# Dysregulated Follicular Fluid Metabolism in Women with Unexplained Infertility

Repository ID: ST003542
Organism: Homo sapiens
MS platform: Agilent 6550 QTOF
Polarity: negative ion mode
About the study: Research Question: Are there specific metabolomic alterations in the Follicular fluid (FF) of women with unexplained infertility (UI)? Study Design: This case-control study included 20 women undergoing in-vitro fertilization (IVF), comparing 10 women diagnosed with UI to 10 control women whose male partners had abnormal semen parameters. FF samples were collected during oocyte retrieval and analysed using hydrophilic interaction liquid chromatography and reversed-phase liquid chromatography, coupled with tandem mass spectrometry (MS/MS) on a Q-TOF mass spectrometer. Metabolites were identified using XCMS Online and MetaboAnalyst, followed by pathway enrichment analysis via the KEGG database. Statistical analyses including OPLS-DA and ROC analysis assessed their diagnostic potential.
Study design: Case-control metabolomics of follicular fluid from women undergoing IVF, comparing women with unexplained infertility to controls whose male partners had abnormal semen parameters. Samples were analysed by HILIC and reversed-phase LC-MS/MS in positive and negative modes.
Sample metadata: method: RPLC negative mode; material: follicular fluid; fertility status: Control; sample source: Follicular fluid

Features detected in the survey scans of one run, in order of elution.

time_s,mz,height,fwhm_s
1143,256.761,8.7e2,85
1143,246.917,6.2e2,9
1143,250.897,5.7e2,26
1143,263.842,3.8e2,17
1143,208.839,3.7e2,10
1143,137.019,3.5e2,27
1143,136.859,2.7e2,7
1144,252.936,1.0e3,30
1144,194.921,9.9e2,17
1144,159.845,5.8e2,9
1144,254.763,5.6e2,24
1144,202.915,5.4e2,11
1145,202.955,9.8e2,61
1145,158.916,7.2e2,18
1145,212.885,5.6e2,16
1145,117.922,4.9e2,23
1145,230.836,4.4e2,14
1145,181.892,4.1e2,9
1145,202.820,3.4e2,9
1146,198.947,1.1e3,68
1146,346.881,1.0e3,146
1146,182.948,9.9e2,45
1146,256.815,6.7e2,18
1146,129.888,6.0e2,35
1146,332.909,5.6e2,9
1146,263.845,5.2e2,34
1147,194.919,9.0e2,8
1147,217.844,7.5e2,47
1147,154.987,5.8e2,11
1149,134.914,9.3e2,16
1149,246.921,6.6e2,14
1149,162.908,5.3e2,16
1149,229.869,4.2e2,17
1150,154.948,1.2e3,9
1150,144.942,6.6e2,59
1150,250.891,5.5e2,12
1150,253.820,5.1e2,26
1150,180.854,4.2e2,8
1150,356.911,4.1e2,21
1151,177.839,8.4e2,46
1151,170.879,7.4e2,7
1151,204.982,5.8e2,5
1151,124.887,4.0e2,23
1152,180.968,1.3e3,55
1152,232.923,6.6e2,7
1152,242.982,6.5e2,16
1152,216.915,6.4e2,23
1152,214.848,4.4e2,12
1152,196.935,4.2e2,5
1153,262.776,1.3e3,53
1153,332.913,4.8e2,8
1153,216.984,4.7e2,19
1153,187.867,4.7e2,24
1154,260.923,5.7e2,34
1154,142.987,5.0e2,30
1155,209.827,6.5e2,26
1155,114.929,4.9e2,25
1155,162.995,4.5e2,63
1155,206.819,3.4e2,9
1155,136.860,2.9e2,12
1155,208.977,2.6e2,6
1156,117.925,9.8e2,35
1156,204.819,7.1e2,36
1156,176.957,4.2e2,10
1157,192.882,6.4e2,15
1157,140.951,3.9e2,13
1158,141.883,1.9e3,22
1158,110.904,9.7e2,24
1158,258.914,7.3e2,29
1158,214.918,3.6e2,11
1158,258.990,3.2e2,5
1159,272.898,1.1e3,14
1161,125.869,8.4e2,148
1161,266.791,7.1e2,21
1161,306.931,3.9e2,18
1161,267.839,2.4e2,10
1162,115.917,6.5e2,19
1162,315.826,5.8e2,50
1162,170.875,5.7e2,24
1162,220.979,5.0e2,10
1162,256.815,4.8e2,12
1162,224.992,4.6e2,12
1162,276.984,4.5e2,23
1162,332.908,3.7e2,6
1162,314.871,3.5e2,10
1163,265.844,5.6e2,8
1163,165.832,5.1e2,22
1163,190.885,4.4e2,7
1163,168.983,3.9e2,10
1164,218.924,9.7e2,19
1164,168.830,7.7e2,29
1165,158.888,1.3e3,172
1165,112.901,8.2e2,22
1165,185.868,6.3e2,23
1166,176.913,9.8e2,24
1166,116.991,8.1e2,101
1166,317.823,4.1e2,38
1166,288.870,3.9e2,10
1166,296.944,3.8e2,32
1166,230.870,3.6e2,9
1166,148.945,3.6e2,15
1167,236.925,5.3e2,32
1167,103.917,5.1e2,8
1167,281.241,3.8e2,30
1168,155.857,8.4e2,11
1168,218.982,5.6e2,33
1168,212.853,5.1e2,10
1168,296.899,4.9e2,12
1168,252.893,3.9e2,7
1169,186.865,6.0e2,35
1169,331.912,5.9e2,24
1169,230.980,5.4e2,11
1169,154.988,4.6e2,22
1169,202.912,3.4e2,7
1170,134.886,1.7e3,20
1171,260.782,6.1e2,14
1171,256.947,4.5e2,35
1173,194.922,9.2e2,39
1173,232.920,7.5e2,13
1173,258.759,6.2e2,26
1173,158.915,6.1e2,16
1173,124.886,4.4e2,12
1173,126.899,3.6e2,9
1173,144.990,2.9e2,9
1174,268.792,7.1e2,75
1174,190.889,5.7e2,25
1175,222.838,8.0e2,36
1175,229.868,3.7e2,13
1175,170.843,3.4e2,7
1176,176.908,7.5e2,10
1176,258.916,6.2e2,9
1176,216.915,5.7e2,24
1176,256.813,5.3e2,10
1176,228.955,4.5e2,10
1176,208.978,3.4e2,14
1177,180.985,7.4e2,7
1177,210.943,6.3e2,23
1177,250.895,5.6e2,4
1177,260.777,5.5e2,25
1178,200.915,9.8e2,113
1178,230.984,5.9e2,13
1178,332.908,4.8e2,21
1178,262.988,4.0e2,10
1178,180.854,3.2e2,5
1178,214.848,2.9e2,4
1179,154.947,8.9e2,6
1179,222.918,7.0e2,45
1179,214.920,4.8e2,17
1179,228.951,4.1e2,10
1179,306.931,4.1e2,6
1180,252.936,6.6e2,59
1180,114.930,5.1e2,44
1180,413.641,4.3e2,37
1180,190.850,3.8e2,5
1180,158.975,3.6e2,8
1180,224.989,3.1e2,16
1181,204.820,6.2e2,14
1181,115.917,5.9e2,6
1181,411.643,4.0e2,41
1182,270.791,5.5e2,17
1182,140.953,5.2e2,9
1182,212.850,4.1e2,9
1183,228.956,6.6e2,19
1183,256.981,3.8e2,11
1186,180.983,9.7e2,16
1186,170.880,5.1e2,28
1186,312.900,3.9e2,11
1186,145.879,3.9e2,14
1187,331.912,6.3e2,16
1187,124.888,5.3e2,11
1187,136.861,3.9e2,8
1188,141.864,6.5e2,9
1188,202.823,6.5e2,47
1188,258.913,5.3e2,33
1188,226.991,3.2e2,11
1189,264.773,7.4e2,45
1189,187.868,4.8e2,23
1190,270.901,1.6e3,65
1190,165.832,7.3e2,7
1190,202.797,6.9e2,69
1190,204.952,6.1e2,52
1190,236.975,4.8e2,8
1190,317.824,3.9e2,23
1190,130.963,3.7e2,6
1190,155.903,3.4e2,11
1190,280.978,3.4e2,7
1191,178.973,7.6e2,19
1191,222.837,5.5e2,11
1191,126.899,3.6e2,24
1192,198.948,1.4e3,41
1192,250.893,4.6e2,6
1192,180.854,4.4e2,8
1193,168.828,6.9e2,9
1193,230.981,5.1e2,15
1193,306.928,4.9e2,18
1194,160.909,5.7e2,9
1194,276.986,4.2e2,13
1195,298.898,3.4e2,10
1197,176.912,8.2e2,9
1197,192.984,8.1e2,14
1197,176.831,7.4e2,49
1197,260.926,5.7e2,16
1198,158.914,5.7e2,13
1198,212.888,5.0e2,26
1198,312.874,3.3e2,12
1199,134.888,2.2e3,107
1199,159.843,7.7e2,20
1199,232.925,6.2e2,18
1199,142.988,5.1e2,25
1199,130.919,5.1e2,11
1199,284.260,3.5e2,8
1199,186.994,3.2e2,12
1199,196.935,3.2e2,13
1200,222.840,6.0e2,14
1200,264.980,4.4e2,4
1200,356.913,4.2e2,31
1200,228.983,3.9e2,7
1201,132.916,8.0e2,48
1201,185.871,5.2e2,24
1201,124.888,4.2e2,6
1201,210.837,4.0e2,25
1203,268.795,6.1e2,6
1203,263.841,5.2e2,16
1203,236.989,4.5e2,8
1203,300.984,3.3e2,13
1204,186.868,7.8e2,5
1204,159.854,5.3e2,16
1204,180.854,4.1e2,10
1205,141.885,1.5e3,67
1205,222.836,6.0e2,14
1205,209.827,4.2e2,27
1205,168.984,3.9e2,9
1206,230.981,6.2e2,6
1206,168.832,5.6e2,10
1206,348.880,4.6e2,57
1206,308.989,3.0e2,11
1207,246.920,7.4e2,34
1207,217.842,6.2e2,15
1207,162.994,4.7e2,8
1207,224.989,3.7e2,9
1209,265.843,6.2e2,55
1209,250.893,3.7e2,8
1210,272.898,6.0e2,18
1211,254.933,8.6e2,48
1211,413.640,4.7e2,30
1211,181.892,4.7e2,24
1212,236.892,4.0e2,15
1212,263.847,4.0e2,20
1213,178.974,6.2e2,20
1213,260.778,5.9e2,16
1213,229.866,4.2e2,14
1213,348.875,3.9e2,13
1213,278.933,3.3e2,7
1213,126.999,3.0e2,11
1214,182.948,7.4e2,14
1214,118.026,6.1e2,25
1214,258.760,5.4e2,27
1214,121.024,4.2e2,11
1214,317.821,3.7e2,12
1215,174.833,1.5e3,146
1215,159.841,8.4e2,8
1215,204.984,7.4e2,34
1215,208.899,6.1e2,22
1215,242.981,5.8e2,58
1215,103.916,4.7e2,73
1215,140.952,4.5e2,31
1215,246.921,4.1e2,8
1215,210.940,3.9e2,7
1216,129.888,8.1e2,9
1216,266.792,6.5e2,8
1216,331.913,5.2e2,28
1216,186.866,4.8e2,12
1216,120.933,4.6e2,28
1216,194.981,3.7e2,13
1217,172.921,1.3e3,170
1217,220.981,5.2e2,8
1217,194.899,5.0e2,17
1217,228.953,4.3e2,8
1218,258.813,5.6e2,14
1218,222.917,4.8e2,37
1218,306.932,3.4e2,29
1219,236.927,3.7e2,7
1219,146.983,3.3e2,20
1221,177.840,8.0e2,28
1221,130.988,7.8e2,67
1221,141.864,7.1e2,32
1221,110.903,6.7e2,35
1221,181.833,3.9e2,19
1221,196.939,3.2e2,12
1222,218.925,1.1e3,19
1222,268.907,5.9e2,44
1222,162.999,4.5e2,13
1223,124.886,4.4e2,8
1224,112.902,5.2e2,19
1225,180.984,7.1e2,18
1225,143.861,6.1e2,17
1225,212.890,5.6e2,12
1225,176.908,5.2e2,9
1225,308.993,4.7e2,7
1225,256.229,3.3e2,6
1226,331.911,4.7e2,93
1226,267.839,2.9e2,5
1227,192.982,6.7e2,9
1227,302.986,2.5e2,9
1228,135.891,4.7e2,30
1228,212.851,3.6e2,12
1228,229.865,3.4e2,12
1229,180.969,8.5e2,17
1229,160.911,6.4e2,14
1229,142.987,4.2e2,10
1229,209.828,3.6e2,10
1230,159.840,6.7e2,8
1230,115.916,6.0e2,49
1230,263.842,4.3e2,40
1230,250.897,3.6e2,17
1232,182.947,6.0e2,8
1232,256.764,5.8e2,13
1232,208.842,3.4e2,8
1232,173.837,2.9e2,10
1234,296.942,3.4e2,14
1235,242.979,6.5e2,23
1235,176.831,6.2e2,41
1235,300.984,4.1e2,13
1235,144.941,4.1e2,20
1236,266.795,5.9e2,18
1237,194.882,3.5e2,10
1238,176.912,5.9e2,18
1238,162.906,3.9e2,10
1238,202.821,3.7e2,17
1239,134.888,2.6e3,94
1239,258.914,6.6e2,17
1239,162.995,4.4e2,27
1239,171.016,4.1e2,14
1239,126.899,3.8e2,9
1239,202.912,3.5e2,8
1239,413.643,3.4e2,13
1240,255.226,1.2e3,48
1240,192.984,7.4e2,45
1240,315.826,6.5e2,64
1240,280.979,4.4e2,16
1240,180.852,3.5e2,9
1241,260.780,5.6e2,31
1241,187.868,5.0e2,8
1241,208.981,4.0e2,22
1241,254.764,3.7e2,13
1241,194.983,3.5e2,18
1242,112.982,9.7e2,58
1242,246.919,6.2e2,23
1242,216.982,4.1e2,12
1242,265.841,3.9e2,7
1242,148.944,3.8e2,9
1244,154.988,5.8e2,59
1244,202.796,5.6e2,15
1244,178.986,4.4e2,10
1244,268.904,4.1e2,11
1245,180.968,7.2e2,9
1245,218.922,7.1e2,12
1245,279.849,4.4e2,6
1246,232.922,6.1e2,12
1246,176.914,5.8e2,8
1246,130.921,4.0e2,40
1247,121.026,3.9e2,6
1247,190.887,3.6e2,13
1247,208.838,3.5e2,26
1248,140.914,6.5e2,15
1249,143.879,8.6e2,14
1249,168.828,6.6e2,62
1249,159.848,6.6e2,6
1249,215.862,5.4e2,9
1249,261.809,3.9e2,8
1250,268.792,8.9e2,51
1250,152.878,7.0e2,48
1250,222.919,4.9e2,8
1250,348.880,4.1e2,37
1251,228.954,5.1e2,15
1251,170.983,4.9e2,41
1251,212.853,3.5e2,14
1251,281.244,3.2e2,12
1252,220.841,8.4e2,25
1252,194.982,4.7e2,5
1252,250.895,3.9e2,20
1252,286.872,2.9e2,20
1253,152.975,5.5e2,10
1253,224.990,3.3e2,9
1253,187.865,3.2e2,6
1253,228.838,3.2e2,6
1253,276.985,3.0e2,9
1253,288.869,2.7e2,6
1254,246.921,6.8e2,27
1254,242.982,5.9e2,16
1256,141.884,1.5e3,36
1256,186.869,4.5e2,14
1257,194.923,5.7e2,7
1257,202.824,4.5e2,12
1258,192.882,6.9e2,16
1258,315.825,5.5e2,21
1258,413.641,5.3e2,36
1258,114.929,4.6e2,50
1258,212.887,4.2e2,30
1258,144.942,4.0e2,15
